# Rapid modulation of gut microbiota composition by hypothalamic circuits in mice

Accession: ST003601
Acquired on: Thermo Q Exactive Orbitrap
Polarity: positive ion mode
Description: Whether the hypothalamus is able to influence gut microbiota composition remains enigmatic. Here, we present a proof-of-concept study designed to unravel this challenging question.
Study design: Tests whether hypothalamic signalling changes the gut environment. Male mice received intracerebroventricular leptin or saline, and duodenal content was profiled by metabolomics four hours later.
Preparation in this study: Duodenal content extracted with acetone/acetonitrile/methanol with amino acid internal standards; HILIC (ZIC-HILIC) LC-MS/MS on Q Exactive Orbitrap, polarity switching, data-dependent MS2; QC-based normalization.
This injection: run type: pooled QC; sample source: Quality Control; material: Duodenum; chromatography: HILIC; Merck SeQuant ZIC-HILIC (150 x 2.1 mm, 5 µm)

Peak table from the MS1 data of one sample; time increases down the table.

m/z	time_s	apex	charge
105.1104	568	7.9e5	-
84.0808	571	9.1e5	-
456.2811	571	6.9e5	-
83.0577	571	6.4e5	-
377.1843	571	6.1e5	-
144.0655	571	6.0e5	-
111.0554	571	3.4e5	-
128.0817	571	3.3e5	-
373.2441	571	3.2e5	-
397.2443	571	3.0e5	-
87.0440	571	2.6e5	-
599.3898	571	2.3e5	1
300.1994	571	2.0e5	-
446.2605	571	1.9e5	-
417.2336	571	1.8e5	-
81.0423	571	1.5e5	-
81.0471	571	1.4e5	-
212.0738	571	1.2e5	-
346.1970	571	1.1e5	-
146.1379	571	9.8e4	-
160.0967	571	9.8e4	-
294.1540	571	8.0e4	-
432.2797	571	7.8e4	-
613.3549	571	7.1e4	-
119.0833	574	9.1e5	-
74.0601	574	8.9e5	-
118.0514	574	8.5e5	-
295.1284	574	7.7e5	-
215.1389	574	7.4e5	1
176.1644	574	5.9e5	-
67.0418	574	5.1e5	-
123.1019	574	4.4e5	-
247.1286	574	4.1e5	-
423.2596	574	4.0e5	1
129.1022	574	3.9e5	-
190.1072	574	2.6e5	-
543.3131	574	1.8e5	-
108.0574	574	1.7e5	-
447.2237	574	1.4e5	-
460.2757	574	1.4e5	-
